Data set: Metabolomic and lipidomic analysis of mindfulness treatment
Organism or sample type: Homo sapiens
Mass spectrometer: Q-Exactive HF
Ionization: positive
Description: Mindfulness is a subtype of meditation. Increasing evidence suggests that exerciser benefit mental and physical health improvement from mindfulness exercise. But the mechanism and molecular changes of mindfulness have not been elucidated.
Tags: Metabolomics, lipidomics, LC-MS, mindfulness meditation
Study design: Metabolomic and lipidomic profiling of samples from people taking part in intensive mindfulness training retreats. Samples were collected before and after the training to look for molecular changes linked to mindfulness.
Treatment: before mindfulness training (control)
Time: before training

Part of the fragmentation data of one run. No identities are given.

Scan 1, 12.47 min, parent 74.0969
56.0501 / 26
57.0340 / 6
57.0452 / 2
57.0534 / 2
61.6051 / 1
72.5781 / 1
74.0969 / 100

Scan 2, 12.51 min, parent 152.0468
58.0658 / 35
59.0736 / 31
74.0242 / 2
99.0641 / 1
108.0743 / 1
124.0746 / 1
134.0598 / 1
152.0469 / 100

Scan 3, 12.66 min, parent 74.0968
56.0501 / 32
57.0342 / 8
57.0453 / 3
57.0535 / 6
74.0969 / 100

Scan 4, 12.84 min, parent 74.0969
56.0501 / 29
57.0341 / 10
57.0454 / 2
69.5866 / 1
74.0969 / 100

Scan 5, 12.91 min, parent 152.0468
58.0657 / 32
59.0736 / 31
67.0856 / 1
88.9975 / 1
135.0664 / 1
152.0470 / 100

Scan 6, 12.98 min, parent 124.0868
83.0607 / 16
101.0086 / 13
107.0604 / 3
119.0189 / 67
124.0867 / 100

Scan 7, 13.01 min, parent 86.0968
58.0656 / 3
69.0703 / 10
86.0968 / 100

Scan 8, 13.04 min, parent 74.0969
52.7406 / 1
54.3845 / 1
56.0501 / 28
57.0342 / 11
57.0453 / 4
57.0535 / 2
59.8269 / 1
74.0969 / 100

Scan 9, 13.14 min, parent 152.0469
58.0658 / 35
59.0736 / 33
74.0242 / 1
134.0603 / 1
152.0470 / 100

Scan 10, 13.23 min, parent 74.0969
55.9892 / 1
56.0501 / 27
56.2699 / 1
57.0341 / 5
57.0454 / 5
57.0534 / 2
74.0969 / 100

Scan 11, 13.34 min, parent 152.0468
58.0657 / 33
59.0735 / 31
67.0244 / 1
107.0492 / 2
124.0761 / 1
134.0599 / 1
135.0547 / 1
135.0657 / 1
135.8496 / 1
152.0469 / 100

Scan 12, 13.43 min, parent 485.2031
177.0606 / 100
331.1318 / 18
485.2039 / 22

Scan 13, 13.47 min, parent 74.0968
56.0501 / 29
57.0341 / 10
57.0453 / 8
57.0534 / 2
74.0969 / 100

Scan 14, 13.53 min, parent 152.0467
58.0658 / 41
59.0735 / 36
71.0670 / 1
73.0583 / 1
152.0468 / 100

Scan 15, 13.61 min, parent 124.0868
51.9378 / 2
56.9588 / 3
83.0609 / 15
101.0086 / 12
107.0604 / 2
119.0189 / 58
120.9130 / 2
124.0869 / 100

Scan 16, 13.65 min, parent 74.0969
56.0501 / 32
57.0344 / 5
57.0454 / 3
68.4484 / 2
74.0969 / 100

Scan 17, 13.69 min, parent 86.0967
58.0661 / 3
69.0340 / 3
69.0705 / 11
71.9886 / 2
86.0968 / 100

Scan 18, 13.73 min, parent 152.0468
50.9403 / 1
52.9142 / 1
58.0658 / 37
59.0736 / 27
74.0240 / 1
76.9555 / 1
124.0756 / 1
152.0469 / 100

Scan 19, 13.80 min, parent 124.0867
83.0606 / 12
101.0084 / 10
107.0602 / 3
119.0189 / 55
124.0868 / 100

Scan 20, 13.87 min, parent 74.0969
51.6309 / 2
56.0501 / 33
57.0341 / 9
57.0453 / 2
57.0534 / 2
74.0969 / 100

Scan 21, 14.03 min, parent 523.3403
73.3003 / 3
82.6343 / 3
90.4636 / 3
165.5604 / 3
175.1185 / 100
206.4022 / 27
349.2288 / 11

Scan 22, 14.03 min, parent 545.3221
52.0403 / 4
75.8838 / 4
152.0478 / 4
179.0899 / 31
197.1003 / 100
199.2398 / 4
268.2623 / 9
371.2113 / 52
371.3275 / 7
528.1335 / 4

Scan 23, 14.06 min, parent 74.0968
56.0501 / 36
57.0341 / 9
57.0453 / 4
74.0969 / 100

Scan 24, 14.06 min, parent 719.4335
65.9456 / 1
95.1253 / 1
112.9572 / 1
138.0520 / 3
175.1196 / 4
179.0900 / 32
180.0735 / 5
197.1003 / 100
249.2841 / 1
302.0069 / 1
371.1589 / 2
371.2117 / 53
609.9510 / 1

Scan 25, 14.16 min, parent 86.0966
58.0658 / 4
69.0338 / 9
69.0703 / 5
86.0968 / 100

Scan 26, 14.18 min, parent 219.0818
62.9824 / 9
82.0948 / 1
86.9934 / 7
141.0000 / 1
159.0502 / 69
175.1185 / 5
177.0605 / 38
202.0553 / 3
203.1443 / 2
219.0823 / 100

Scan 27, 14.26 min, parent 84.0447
56.0502 / 29
56.9531 / 2
84.0448 / 100

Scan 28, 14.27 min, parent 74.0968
53.2505 / 2
56.0502 / 40
57.0341 / 10
57.0372 / 2
57.0454 / 3
57.0534 / 3
57.9112 / 2
62.0509 / 2
69.9547 / 2
74.0970 / 100

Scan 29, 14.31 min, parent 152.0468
58.0658 / 34
59.0736 / 30
63.0939 / 2
152.0470 / 100

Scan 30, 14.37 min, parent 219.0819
51.9309 / 1
62.9823 / 9
86.9931 / 6
95.0492 / 2
141.0002 / 1
159.0501 / 67
175.1177 / 1
177.0606 / 35
202.0549 / 2
203.1426 / 2
219.0822 / 100

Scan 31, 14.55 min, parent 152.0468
58.0658 / 36
59.0736 / 33
84.9075 / 2
124.0758 / 2
152.0468 / 100

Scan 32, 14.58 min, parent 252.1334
84.0812 / 100
104.1075 / 8
123.0553 / 7
130.0861 / 51
252.1333 / 18

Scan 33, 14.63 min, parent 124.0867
83.0610 / 12
101.0086 / 17
107.0608 / 5
119.0188 / 63
124.0869 / 100

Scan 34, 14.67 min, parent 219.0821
53.0391 / 3
62.9823 / 12
86.9934 / 5
109.9446 / 2
115.9908 / 2
137.1070 / 5
141.0002 / 9
159.0502 / 80
177.0607 / 39
203.1415 / 3
219.0824 / 100

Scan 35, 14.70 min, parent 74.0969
56.0501 / 39
57.0342 / 11
57.0454 / 2
57.0537 / 2
74.0969 / 100

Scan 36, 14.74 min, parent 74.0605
56.0501 / 84
57.0341 / 22
57.0453 / 13
57.0538 / 4
70.6947 / 3
74.0605 / 100

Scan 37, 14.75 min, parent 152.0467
58.0657 / 33
59.0735 / 36
107.0492 / 2
124.0753 / 2
152.0469 / 100

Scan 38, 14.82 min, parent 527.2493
191.0762 / 100
359.1624 / 14
527.2512 / 24

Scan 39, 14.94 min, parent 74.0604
56.0501 / 81
57.0341 / 17
62.5432 / 4
74.0605 / 100

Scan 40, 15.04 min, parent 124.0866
83.0606 / 21
101.0084 / 7
119.0190 / 61
124.0870 / 100

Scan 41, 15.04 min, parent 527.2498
191.0763 / 100
359.1633 / 14
527.2504 / 21

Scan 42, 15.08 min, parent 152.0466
58.0658 / 35
59.0736 / 31
106.0650 / 2
124.0754 / 2
152.0469 / 100

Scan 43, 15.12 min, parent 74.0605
56.0501 / 82
57.0342 / 21
57.0452 / 4
57.0535 / 3
62.2931 / 4
74.0605 / 100

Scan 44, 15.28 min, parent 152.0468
53.9049 / 1
58.0658 / 34
59.0736 / 31
97.0478 / 1
107.9460 / 1
152.0469 / 100

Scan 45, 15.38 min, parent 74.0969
56.0501 / 41
57.0341 / 12
57.0452 / 5
57.0536 / 3
74.0969 / 100

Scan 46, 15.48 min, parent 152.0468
58.0658 / 31
59.0736 / 30
124.0753 / 2
134.0601 / 3
135.0557 / 2
152.0469 / 100

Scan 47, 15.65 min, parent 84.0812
55.0548 / 1
56.0501 / 20
67.0547 / 3
69.0576 / 1
84.0812 / 100

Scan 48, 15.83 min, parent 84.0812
55.0550 / 2
56.0502 / 19
67.0548 / 5
69.0579 / 1
84.0812 / 100

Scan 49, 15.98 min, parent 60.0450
51.7043 / 1
54.9667 / 1
60.0450 / 100

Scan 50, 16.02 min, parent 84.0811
56.0501 / 27
67.0548 / 3
69.0580 / 1
82.0654 / 1
84.0812 / 100

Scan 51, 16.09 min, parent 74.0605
56.0501 / 96
56.8637 / 2
57.0342 / 22
57.0534 / 3
72.3038 / 2
74.0605 / 100

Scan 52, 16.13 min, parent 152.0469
58.0658 / 35
59.0736 / 30
59.9299 / 2
95.0605 / 2
124.0750 / 2
134.0599 / 2
135.0547 / 2
152.0470 / 100

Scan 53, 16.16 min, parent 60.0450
60.0450 / 100
60.0585 / 19
60.0644 / 61
60.0814 / 10

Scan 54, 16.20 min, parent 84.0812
55.0550 / 1
56.0501 / 33
67.0547 / 1
84.0812 / 100

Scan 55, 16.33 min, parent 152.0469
58.0658 / 32
59.0736 / 29
80.0504 / 1
95.0604 / 1
110.0597 / 1
124.0866 / 1
134.0594 / 2
135.0543 / 2
152.0470 / 100

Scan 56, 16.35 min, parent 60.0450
60.0450 / 100
60.0585 / 22
60.0643 / 66
60.0815 / 9

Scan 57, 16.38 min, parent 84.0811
55.9306 / 1
56.0501 / 43
67.0549 / 2
84.0812 / 100

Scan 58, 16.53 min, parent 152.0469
58.0657 / 29
59.0735 / 25
110.0602 / 1
124.0758 / 2
152.0469 / 100

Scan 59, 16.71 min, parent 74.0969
50.3500 / 1
56.0501 / 36
57.0343 / 10
57.0453 / 3
57.0535 / 2
61.7955 / 1
74.0969 / 100

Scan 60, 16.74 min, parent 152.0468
58.0658 / 36
59.0736 / 34
84.9418 / 2
109.0885 / 2
128.9075 / 2
152.0469 / 100

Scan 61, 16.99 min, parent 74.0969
56.0501 / 23
57.0341 / 6
57.0453 / 3
74.0969 / 100

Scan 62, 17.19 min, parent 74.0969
56.0501 / 21
57.0341 / 3
57.0452 / 3
57.0535 / 2
58.0596 / 1
59.2669 / 1
62.2417 / 1
67.1513 / 1
68.4244 / 1
74.0969 / 100

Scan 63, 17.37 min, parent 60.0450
60.0450 / 100
60.0584 / 15
60.0643 / 50

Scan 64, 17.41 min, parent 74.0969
56.0502 / 18
57.0342 / 6
57.0455 / 3
57.0536 / 2
59.0048 / 1
62.1739 / 1
74.0969 / 100

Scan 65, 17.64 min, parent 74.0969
56.0501 / 12
57.0341 / 2
57.0454 / 4
57.0535 / 1
57.0705 / 1
74.0969 / 100

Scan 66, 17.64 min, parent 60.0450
60.0450 / 100
60.0580 / 13
60.0643 / 52

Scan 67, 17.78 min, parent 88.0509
57.0826 / 8
70.0657 / 100
72.9988 / 11
88.0509 / 39

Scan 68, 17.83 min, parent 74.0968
56.0502 / 15
57.0341 / 3
57.0454 / 2
57.0535 / 1
74.0969 / 100

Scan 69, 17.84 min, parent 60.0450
60.0450 / 100
60.0580 / 16
60.0643 / 49

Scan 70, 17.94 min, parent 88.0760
70.0657 / 50
71.0496 / 5
88.0761 / 100

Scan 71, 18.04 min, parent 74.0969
56.0501 / 13
57.0341 / 3
57.0450 / 1
57.0706 / 1
64.9376 / 1
74.0969 / 100

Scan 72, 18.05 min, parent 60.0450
60.0450 / 100
60.0581 / 14
60.0643 / 56
60.5109 / 1

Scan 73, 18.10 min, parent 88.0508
63.0009 / 10
70.0657 / 100
88.0510 / 52

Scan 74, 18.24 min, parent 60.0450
55.7385 / 1
60.0450 / 100

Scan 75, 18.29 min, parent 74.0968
56.0502 / 13
57.0341 / 3
57.0454 / 2
57.0535 / 1
72.0307 / 1
74.0969 / 100

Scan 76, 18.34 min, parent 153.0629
72.9083 / 10
94.0651 / 15
111.0921 / 10
129.9320 / 37
135.0912 / 22
136.0505 / 17
153.0637 / 100

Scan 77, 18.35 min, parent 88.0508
70.0658 / 100
72.9988 / 10
88.0510 / 71

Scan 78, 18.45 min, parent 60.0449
56.7317 / 1
60.0450 / 100

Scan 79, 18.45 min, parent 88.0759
57.9299 / 4
70.0656 / 51
88.0760 / 100

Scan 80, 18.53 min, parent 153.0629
62.9227 / 10
129.9326 / 24
135.0910 / 40
136.0508 / 22
153.0640 / 100

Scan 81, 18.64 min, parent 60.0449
60.0450 / 100
60.0580 / 18
60.0643 / 69

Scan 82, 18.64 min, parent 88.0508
68.0501 / 8
70.0656 / 100
72.9985 / 9
88.0510 / 66

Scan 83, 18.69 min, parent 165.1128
59.0611 / 3
66.0341 / 5
83.0607 / 26
101.0085 / 3
106.0652 / 19
107.0606 / 100
111.0146 / 3
119.0191 / 24
120.0803 / 4
124.0869 / 35
137.1076 / 5
142.0341 / 29
148.0866 / 95
165.1152 / 52

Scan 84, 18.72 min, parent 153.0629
60.0768 / 15
94.9113 / 14
129.9324 / 30
135.0917 / 58
136.0504 / 23
153.0648 / 100

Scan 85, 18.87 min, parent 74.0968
51.9406 / 1
56.0501 / 10
57.0341 / 3
57.0453 / 3
57.0533 / 1
57.0705 / 1
74.0969 / 100

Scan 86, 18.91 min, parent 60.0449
60.0450 / 100
60.0580 / 20
60.0643 / 76

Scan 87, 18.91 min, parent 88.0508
70.0657 / 100
73.9834 / 8
88.0509 / 69

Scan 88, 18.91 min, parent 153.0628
129.9321 / 15
135.0912 / 24
153.0637 / 100
